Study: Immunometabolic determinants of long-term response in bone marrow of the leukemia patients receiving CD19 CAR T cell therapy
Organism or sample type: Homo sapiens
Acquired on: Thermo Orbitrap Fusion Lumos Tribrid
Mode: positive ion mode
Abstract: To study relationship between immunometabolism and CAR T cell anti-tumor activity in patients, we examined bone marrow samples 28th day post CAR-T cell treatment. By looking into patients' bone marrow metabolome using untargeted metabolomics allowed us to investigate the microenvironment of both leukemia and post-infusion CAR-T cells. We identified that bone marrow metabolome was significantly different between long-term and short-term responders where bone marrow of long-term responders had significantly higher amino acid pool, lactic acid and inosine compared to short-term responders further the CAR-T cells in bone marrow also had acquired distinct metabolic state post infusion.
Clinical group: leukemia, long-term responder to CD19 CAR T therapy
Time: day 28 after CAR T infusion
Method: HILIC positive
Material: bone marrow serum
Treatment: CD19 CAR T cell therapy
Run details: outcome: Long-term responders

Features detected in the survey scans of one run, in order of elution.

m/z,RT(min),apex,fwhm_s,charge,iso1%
210.9931,9.65,1.8e5,25,-,-
164.9300,9.65,1.6e5,13,-,-
357.2613,9.66,2.1e5,65,-,-
130.0863,9.68,5.0e5,6,-,-
116.0706,9.72,6.1e5,4,-,-
487.2133,9.72,4.7e5,3,1,19
196.0717,9.74,2.0e5,23,-,-
124.0869,9.75,2.8e5,22,1,9
125.0248,9.77,5.5e5,2,-,-
138.0274,9.78,8.1e5,2,1,13
368.0327,9.79,1.3e6,9,-,-
123.0403,9.79,9.9e5,9,1,14
222.0014,9.79,6.1e5,18,1,15
225.0089,9.79,4.5e5,7,-,-
285.0084,9.79,2.6e5,15,-,-
450.0255,9.79,2.1e5,6,-,-
296.9893,9.79,2.0e5,13,-,-
303.9920,9.79,1.9e5,9,-,-
322.0026,9.79,1.7e5,12,-,-
82.9973,9.79,1.7e5,3,-,-
467.0217,9.79,1.7e5,6,-,-
161.0295,9.79,1.7e5,11,-,-
307.0128,9.80,1.7e6,11,-,-
202.0561,9.80,1.7e6,11,1,6
125.0251,9.80,1.6e6,12,1,9
325.0232,9.80,8.7e5,11,1,28
408.0478,9.80,6.7e5,7,-,-
160.0455,9.80,6.5e5,12,-,-
369.0340,9.80,5.5e5,10,-,-
370.0306,9.80,5.5e5,9,-,-
345.0175,9.80,4.4e5,11,-,-
409.0493,9.80,3.8e5,6,-,-
327.0070,9.80,3.6e5,11,1,36
385.0317,9.80,3.3e5,6,1,42
410.0457,9.80,3.3e5,6,1,31
449.0241,9.80,3.3e5,8,-,-
469.0182,9.80,3.2e5,6,-,-
348.0391,9.80,3.2e5,9,-,-
367.0208,9.80,3.0e5,6,-,-
300.0243,9.80,2.1e5,15,-,-
326.0687,9.80,2.0e5,6,-,-
143.0186,9.80,2.0e5,12,-,-
325.0108,9.80,1.7e5,7,-,-
245.0328,9.80,1.6e5,11,-,-
326.0572,9.81,2.0e5,9,1,28
244.0318,9.83,5.2e5,12,-,-
82.0137,9.83,1.7e5,10,-,-
265.0521,9.83,1.6e5,12,-,-
371.0318,9.84,1.7e5,9,-,-
471.0166,9.84,1.6e5,8,-,-
268.0491,9.85,5.9e5,12,-,-
269.0453,9.85,5.9e5,12,-,-
184.0567,9.85,3.8e5,8,-,-
389.0156,9.85,3.1e5,11,1,39
206.0275,9.85,2.8e5,16,-,-
225.0722,9.85,2.0e5,12,-,-
470.0193,9.85,1.7e5,6,-,-
143.0357,9.86,1.2e6,12,-,-
299.9865,9.86,1.1e6,14,1,18
282.0137,9.86,8.2e5,16,-,-
409.0095,9.86,5.9e5,11,1,44
139.9879,9.86,5.9e5,8,-,-
266.9978,9.86,5.2e5,14,1,30
308.0141,9.86,4.5e5,11,-,-
309.0103,9.86,4.1e5,10,-,-
203.0067,9.86,3.7e5,16,-,-
340.9628,9.86,2.0e5,18,-,-
346.0186,9.86,1.9e5,7,-,-
166.9983,9.86,1.6e5,14,-,-
247.0041,9.87,9.7e5,19,-,-
226.0212,9.87,3.8e5,12,-,-
329.0057,9.87,2.5e5,18,-,-
183.0116,9.88,1.8e5,14,-,-
125.1073,9.90,5.0e5,11,-,-
308.0246,9.90,2.3e5,15,-,-
279.0500,9.91,3.6e5,21,1,21
275.0250,9.93,2.1e5,19,-,-
139.9879,9.94,5.4e5,3,-,-
349.0008,9.94,2.9e5,16,1,35
165.0594,9.94,2.6e5,8,-,-
123.0404,9.95,5.6e5,7,-,-
297.9863,9.96,3.4e5,21,-,-
154.9774,10.01,7.0e5,57,-,-
106.0862,10.03,3.4e5,24,-,-
125.1073,10.04,5.5e5,9,-,-
139.9880,10.07,6.8e5,16,-,-
196.0040,10.07,3.4e5,55,-,-
124.0869,10.08,3.0e5,50,-,-
125.1073,10.09,5.9e5,3,-,-
126.1365,10.10,1.1e6,84,-,-
126.0913,10.12,2.7e5,47,-,-
118.0863,10.13,4.0e5,8,-,-
80.1310,10.15,7.8e5,58,-,-
282.0138,10.21,6.2e5,16,1,20
173.9849,10.21,3.6e5,114,-,-
141.0052,10.24,4.7e5,7,1,12
327.2508,10.25,2.7e5,61,1,18
113.9637,10.25,1.9e5,113,-,-
313.2353,10.26,5.8e5,71,1,22
322.9904,10.26,2.3e5,15,1,14
